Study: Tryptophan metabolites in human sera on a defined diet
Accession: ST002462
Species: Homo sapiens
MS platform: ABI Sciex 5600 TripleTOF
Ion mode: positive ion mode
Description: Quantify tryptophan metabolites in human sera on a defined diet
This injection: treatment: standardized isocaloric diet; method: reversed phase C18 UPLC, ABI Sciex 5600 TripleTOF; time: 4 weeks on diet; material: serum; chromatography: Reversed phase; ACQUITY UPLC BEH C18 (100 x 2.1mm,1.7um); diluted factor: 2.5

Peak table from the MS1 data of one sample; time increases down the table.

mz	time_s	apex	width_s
110.018	39	3.1e3	9
82.020	39	9.0e2	9
84.966	39	8.9e2	9
175.136	44	4.4e3	14
191.096	44	1.7e3	21
130.098	44	1.3e3	11
147.127	44	1.2e3	11
272.974	44	1.2e3	11
104.115	44	1.1e3	9
408.967	44	8.4e2	11
158.979	46	1.7e4	16
90.984	46	7.6e3	16
327.089	46	2.0e3	14
219.105	46	1.8e3	16
200.061	46	9.0e2	23
430.964	53	4.0e4	14
226.975	53	3.4e4	16
498.960	53	2.5e4	14
362.968	53	2.3e4	16
242.952	53	6.8e3	16
378.944	53	3.9e3	14
294.972	53	2.8e3	16
174.955	53	1.6e3	16
106.959	53	1.0e3	16
203.073	58	1.2e5	7
162.128	58	4.0e4	9
140.081	58	1.9e4	12
114.076	58	1.2e4	12
130.061	58	9.7e3	7
280.123	58	5.8e3	7
104.115	58	4.7e3	9
151.062	58	2.1e3	12
170.002	58	1.3e3	7
116.081	60	1.5e4	9
144.116	60	1.3e4	7
61.043	60	8.2e3	7
258.139	60	5.1e3	7
245.102	60	3.9e3	14
298.135	60	2.8e3	7
325.151	60	2.6e3	9
284.112	60	2.3e3	7
166.100	60	1.5e3	11
126.033	60	1.1e3	7
365.149	60	1.1e3	7
223.118	60	8.2e2	9
72.086	62	9.3e3	7
229.179	62	2.5e3	18
294.037	62	2.2e3	9
414.095	62	1.5e3	9
163.076	62	1.4e3	9
119.100	62	1.3e3	9
55.057	62	1.1e3	12
60.048	67	7.8e2	18
79.027	69	5.3e4	7
64.002	69	5.6e3	7
262.157	69	5.6e3	9
54.012	69	3.5e3	11
130.098	69	3.1e3	9
61.015	69	1.6e3	7
84.087	69	9.5e2	14
137.059	71	4.2e3	7
147.058	74	3.1e3	11
91.061	74	1.0e3	9
130.061	85	2.3e3	9
86.103	88	6.3e3	21
132.114	88	6.3e3	21
291.103	90	1.4e3	14
84.050	97	8.1e2	21
294.188	104	1.8e3	11
276.175	104	1.7e3	14
137.058	104	1.7e3	9
86.066	108	1.7e3	11
153.080	111	2.4e3	11
129.079	113	1.1e3	11
232.178	124	1.0e3	16
120.091	140	7.5e4	7
166.102	140	7.5e4	7
103.063	140	8.3e3	7
149.074	140	3.9e3	9
131.061	140	3.5e3	7
107.058	140	1.9e3	7
119.718	140	1.0e3	7
188.086	140	8.4e2	9
165.583	140	7.6e2	7
231.194	147	1.0e3	11
247.155	150	9.2e2	7
112.965	159	1.4e3	25
328.175	163	1.3e3	7
100.083	166	1.0e3	9
352.351	168	8.5e2	25
181.090	182	3.3e3	7
188.089	184	1.2e5	9
189.093	184	6.4e4	9
146.074	184	1.8e4	9
221.116	184	8.4e2	9
115.064	184	8.3e2	9
227.103	184	7.7e2	11
217.127	186	1.5e3	7
137.072	196	1.0e3	12
246.196	198	3.3e3	12
126.102	203	9.5e2	9
317.251	205	2.7e3	7
352.352	207	9.1e2	18
181.090	212	6.0e3	9
239.175	226	1.6e3	9
284.238	226	1.2e3	16
114.101	230	1.7e3	9
213.134	232	9.1e2	9
188.089	237	1.8e3	9
231.145	237	1.4e3	9
114.101	242	9.0e2	9
151.089	246	1.4e4	7
123.091	246	1.3e4	7
95.093	246	3.1e3	9
141.104	246	2.1e3	9
173.097	251	7.6e2	16
186.077	253	8.5e2	14
160.149	265	1.5e3	14
180.117	276	1.0e3	14
211.116	281	1.1e3	7
253.132	281	1.1e3	11
279.200	283	1.2e3	11
217.129	288	4.9e3	9
257.127	288	4.3e3	9
180.083	288	1.3e3	9
209.100	299	4.0e3	9
169.102	299	1.9e3	14
123.091	299	1.1e3	11
151.089	299	1.1e3	11
187.115	306	4.1e3	7
227.113	306	3.6e3	9
120.091	308	1.3e3	9
195.101	311	8.2e3	7
215.148	313	7.6e2	14
187.115	315	2.7e3	9
209.100	324	7.3e3	9
271.145	324	3.0e3	14
123.091	324	2.6e3	14
141.104	324	1.5e3	11
95.093	324	1.4e3	14
151.090	324	1.2e3	21
145.063	324	7.3e2	14
158.976	331	2.2e3	67
96.968	331	2.0e3	76
130.978	331	1.8e3	46
112.965	331	1.3e3	53
352.351	331	9.8e2	21
117.945	331	8.1e2	55
227.152	334	1.2e4	16
285.162	334	8.8e3	14
245.165	334	4.0e3	16
316.096	334	2.9e3	14
169.103	334	2.3e3	25
123.092	334	1.2e3	9
170.134	336	5.6e3	7
210.132	336	3.6e3	9
289.191	336	3.2e3	9
153.105	336	1.2e3	14
211.166	341	7.8e2	14
285.163	343	2.8e3	9
169.103	343	1.0e3	9
151.090	352	1.1e3	9
333.226	352	9.9e2	14
183.120	352	9.7e2	9
211.165	359	1.2e3	14
172.150	364	3.7e3	14
194.135	366	4.8e3	14
155.121	366	3.2e3	14
109.110	366	1.8e3	14
212.148	366	7.4e2	14
201.133	370	8.7e3	9
241.131	370	6.7e3	14
186.241	370	9.8e2	9
125.071	370	8.3e2	16
286.233	377	4.6e3	7
377.260	377	1.3e3	9
241.169	377	9.8e2	14
206.103	384	1.1e3	7
197.137	387	1.6e3	9
255.149	387	1.3e3	23
241.131	393	8.7e3	7
201.133	393	3.5e3	12
285.164	393	1.4e3	23
87.050	393	8.3e2	7
171.014	393	7.8e2	12
303.208	396	5.7e3	9
117.945	396	8.8e2	21
245.165	396	8.5e2	18
239.117	403	2.3e3	9
421.292	403	7.5e2	11
299.180	405	4.1e3	9
259.182	405	2.9e3	9
153.038	405	1.2e3	9
173.097	405	1.0e3	7
175.052	405	8.2e2	7
155.086	405	7.8e2	11
301.153	409	1.7e3	14
180.114	430	4.5e3	7
301.153	430	3.8e3	12
96.969	430	2.4e3	30
